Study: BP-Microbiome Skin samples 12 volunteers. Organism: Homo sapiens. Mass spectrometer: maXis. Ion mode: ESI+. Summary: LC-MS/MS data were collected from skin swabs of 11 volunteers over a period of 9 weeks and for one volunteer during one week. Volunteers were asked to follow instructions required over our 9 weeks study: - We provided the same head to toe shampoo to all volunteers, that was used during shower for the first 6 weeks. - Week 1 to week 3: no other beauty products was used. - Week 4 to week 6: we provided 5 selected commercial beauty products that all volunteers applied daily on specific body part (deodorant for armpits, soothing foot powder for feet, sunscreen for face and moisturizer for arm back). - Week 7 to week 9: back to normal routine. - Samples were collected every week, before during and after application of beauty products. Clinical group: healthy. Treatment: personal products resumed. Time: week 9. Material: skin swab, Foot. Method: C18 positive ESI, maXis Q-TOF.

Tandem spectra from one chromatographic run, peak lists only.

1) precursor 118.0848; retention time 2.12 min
m/z;int
118.084;100
117.051;23
118.109;22
116.965;22
117.070;21

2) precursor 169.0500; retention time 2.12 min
m/z;int
128.951;100
141.051;89
107.084;84
146.024;75
157.071;70
151.094;69
126.947;67
89.056;64
123.075;64
133.926;50

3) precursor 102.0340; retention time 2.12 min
m/z;int
97.024;100
99.081;31
84.957;26
99.991;17
99.951;10

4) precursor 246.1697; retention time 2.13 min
m/z;int
246.167;100
86.095;60
236.093;41
167.103;35
131.102;33
86.028;31
125.030;28
230.111;22
228.161;19
184.993;18

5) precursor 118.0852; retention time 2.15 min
m/z;int
118.084;100
107.368;26
76.176;2
106.107;2

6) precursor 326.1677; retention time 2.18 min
m/z;int
326.170;100
280.164;96
306.106;20
280.217;19
218.163;18
170.081;16
138.094;15
253.137;15
187.133;15
285.778;13

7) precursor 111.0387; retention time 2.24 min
m/z;int
111.037;100
87.000;87
96.007;50
98.019;50
88.024;44
79.018;43
99.011;41

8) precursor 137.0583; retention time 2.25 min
m/z;int
137.056;100
102.968;40
120.042;30
123.011;19
118.992;8

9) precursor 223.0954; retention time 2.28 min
m/z;int
211.051;100
90.019;58
166.086;52
223.098;50
127.133;48
141.949;48
149.975;43
177.060;40
189.126;34
113.061;31

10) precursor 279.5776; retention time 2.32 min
m/z;int
149.025;100
259.066;62
97.057;58
232.048;58
234.102;58
103.052;56
263.079;52
158.067;50
207.104;45
225.147;43

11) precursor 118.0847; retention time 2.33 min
m/z;int
118.085;100
100.870;22
99.943;17
92.859;16
102.053;6

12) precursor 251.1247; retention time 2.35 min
m/z;int
251.121;100
173.083;81
187.045;46
193.055;40
235.113;39
197.117;38
195.085;33
129.075;32
218.106;30
83.047;28

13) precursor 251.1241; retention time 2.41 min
m/z;int
251.121;100
173.086;31
217.086;27
197.081;26
228.118;25
207.076;25
158.985;24
217.106;24
129.054;23
151.070;22

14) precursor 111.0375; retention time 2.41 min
m/z;int
79.018;100
87.004;97
88.022;84
105.014;82
74.973;77
99.009;73
97.026;24

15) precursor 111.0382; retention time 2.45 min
m/z;int
99.013;100
87.004;88
96.008;70
107.136;35
100.059;21
106.918;19

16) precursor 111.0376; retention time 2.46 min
m/z;int
87.003;100
99.013;53
96.004;47
100.027;40

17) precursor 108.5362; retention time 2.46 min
m/z;int
98.511;100
96.006;28
87.003;26
97.514;21

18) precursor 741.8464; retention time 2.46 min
m/z;int
163.077;100
454.159;97
508.807;92
268.136;89
343.133;88
463.142;88
414.120;86
694.973;86
503.177;85
517.240;84

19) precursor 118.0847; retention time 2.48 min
m/z;int
118.086;100
105.520;43
107.517;43
101.062;33
89.487;16
89.410;15
89.235;8

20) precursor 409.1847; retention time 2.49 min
m/z;int
187.062;100
323.196;100
359.067;100
295.122;97
390.141;97
338.684;93
384.055;93
193.050;88
402.995;88
192.076;87

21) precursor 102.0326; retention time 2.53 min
m/z;int
99.532;100
88.020;59
90.526;11

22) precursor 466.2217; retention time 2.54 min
m/z;int
281.126;100
287.143;84
358.178;68
167.065;61
283.152;56
213.113;56
301.094;56
243.082;55
285.143;54
298.935;54

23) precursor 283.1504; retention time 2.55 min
m/z;int
283.151;100
188.050;40
116.051;37
264.070;37
265.124;37
247.139;36
159.063;36
225.112;35
269.082;35
268.085;32

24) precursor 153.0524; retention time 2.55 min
m/z;int
153.053;100
125.056;31
93.038;26
95.050;24
134.986;21
125.081;20
107.080;12

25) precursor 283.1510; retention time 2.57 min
m/z;int
283.153;100
260.060;36
194.057;34
247.129;30
260.098;29
123.124;28
172.065;28
251.093;28
188.056;26
167.072;25

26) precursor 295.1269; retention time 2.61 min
m/z;int
295.129;100
124.043;38
140.054;35
261.248;35
85.028;34
184.145;31
139.048;31
279.189;30
199.059;30
103.038;29

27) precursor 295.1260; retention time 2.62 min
m/z;int
295.127;100
139.053;36
230.081;23
261.827;22
120.085;22
231.037;22
179.085;22
155.109;20
188.094;20
202.106;19

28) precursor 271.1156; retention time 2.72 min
m/z;int
247.022;100
134.986;92
211.002;83
133.080;80
175.111;80
195.080;80
253.910;67
231.050;62
133.103;59
219.094;59

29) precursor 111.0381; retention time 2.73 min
m/z;int
79.021;100
100.093;93
100.132;46
100.023;33

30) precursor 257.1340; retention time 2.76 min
m/z;int
257.135;100
163.072;47
201.075;45
239.152;41
94.062;40
165.101;39
198.124;39
163.107;38
221.082;38
187.075;37

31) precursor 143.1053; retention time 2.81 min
m/z;int
97.098;100
143.108;61
124.995;53
125.099;50
83.082;41
85.065;39
126.097;33

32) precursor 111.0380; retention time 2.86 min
m/z;int
99.008;100
87.001;92
96.008;52
79.019;48
90.948;40

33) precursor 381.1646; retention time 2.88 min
m/z;int
381.165;100
345.138;39
363.150;33
267.164;26
184.045;21
139.050;19
121.037;17
140.141;16
317.144;16
379.218;16

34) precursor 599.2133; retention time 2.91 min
m/z;int
205.047;100
198.080;67
558.749;67
599.210;64
445.050;61
187.074;58
211.045;55
167.073;54
233.115;53
136.076;52

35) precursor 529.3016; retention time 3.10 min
m/z;int
267.151;100
285.128;60
343.110;57
268.158;48
384.912;47
513.918;42
91.050;41
181.045;41
167.072;39
289.037;36

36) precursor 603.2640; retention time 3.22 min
m/z;int
415.169;100
263.090;40
245.070;39
270.100;35
168.068;34
415.250;32
440.137;29
433.166;25
263.073;24
271.062;24

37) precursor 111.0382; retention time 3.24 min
m/z;int
99.009;100
100.029;64
97.032;59
88.026;48
86.999;38
97.990;25
99.031;14

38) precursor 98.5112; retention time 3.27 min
m/z;int
88.022;100
79.018;79
87.003;53
80.114;6

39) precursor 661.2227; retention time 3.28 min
m/z;int
181.048;100
177.054;55
319.118;51
167.079;45
210.088;42
315.113;40
563.581;39
554.332;39
587.704;38
487.181;36

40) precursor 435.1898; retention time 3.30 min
m/z;int
435.186;100
139.047;28
107.051;19
393.221;14
151.031;14
417.249;14
266.103;13
277.087;13
259.177;12
273.075;12

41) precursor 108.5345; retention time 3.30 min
m/z;int
97.512;100
90.944;28

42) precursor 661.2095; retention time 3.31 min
m/z;int
195.091;100
401.121;73
203.107;70
199.102;62
319.117;59
417.164;59
322.682;52
181.048;51
275.112;50
343.995;50

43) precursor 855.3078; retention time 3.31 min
m/z;int
445.151;100
305.115;85
181.047;82
167.072;81
311.142;78
323.160;78
191.080;76
327.118;76
464.191;76
415.104;74

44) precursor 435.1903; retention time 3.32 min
m/z;int
435.187;100
107.047;44
139.047;44
383.751;28
133.062;25
387.127;25
167.067;24
433.131;23
433.178;23
108.049;22

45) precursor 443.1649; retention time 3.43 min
m/z;int
233.081;100
234.084;58
283.086;50
371.084;48
317.719;45
133.092;42
234.045;41
329.210;38
383.175;37
346.140;33

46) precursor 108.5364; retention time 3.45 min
m/z;int
87.002;100
89.955;29
87.040;9

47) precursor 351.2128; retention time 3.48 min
m/z;int
351.213;100
208.078;34
229.063;33
274.163;32
304.192;32
279.116;31
314.214;28
249.112;28
293.154;27
269.108;25

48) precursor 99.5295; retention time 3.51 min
m/z;int
79.013;100
90.446;57
99.531;55

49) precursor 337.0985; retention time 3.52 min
m/z;int
335.177;100
91.977;37
277.167;36
279.159;36
257.243;34
181.045;33
289.206;29
261.046;29
137.064;28
217.013;28

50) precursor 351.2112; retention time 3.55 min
m/z;int
351.213;100
235.093;47
235.132;28
269.000;28
335.927;25
191.031;25
289.185;25
238.073;22
199.138;22
277.114;22

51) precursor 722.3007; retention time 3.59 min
m/z;int
181.048;100
343.098;28
673.236;17
331.150;13
423.092;11
644.321;11
296.136;10
259.147;10
257.110;10
123.038;10

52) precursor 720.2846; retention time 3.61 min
m/z;int
181.047;100
332.172;29
655.246;25
325.093;24
287.131;23
240.080;22
331.082;22
331.152;22
421.226;22
455.176;22

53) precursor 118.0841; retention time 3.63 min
m/z;int
118.086;100
116.964;25
118.113;18

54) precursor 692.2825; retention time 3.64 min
m/z;int
313.092;100
151.039;87
629.265;43
285.100;42
215.125;36
177.084;35
365.191;34
446.205;33
676.287;33
107.045;32

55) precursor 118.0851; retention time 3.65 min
m/z;int
118.083;100
95.012;18

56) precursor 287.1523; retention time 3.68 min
m/z;int
285.294;100
235.129;98
275.148;95
251.134;82
253.762;82
181.056;79
271.153;75
269.193;72
189.096;69
227.141;69

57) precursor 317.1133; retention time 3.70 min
m/z;int
149.056;100
107.047;82
249.034;80
301.228;72
108.059;69
185.044;65
202.097;61
99.049;60
127.087;60
261.094;60

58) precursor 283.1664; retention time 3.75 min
m/z;int
107.051;100
283.169;83
183.092;43
146.112;42
265.924;42
211.074;39
205.013;39
183.113;38
166.091;34
265.189;33

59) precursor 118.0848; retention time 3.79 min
m/z;int
118.086;100
100.023;19

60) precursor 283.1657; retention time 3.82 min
m/z;int
107.047;100
283.167;51
183.108;40
78.977;38
108.051;34
133.064;34
190.131;33
265.141;29
276.148;29
265.066;29
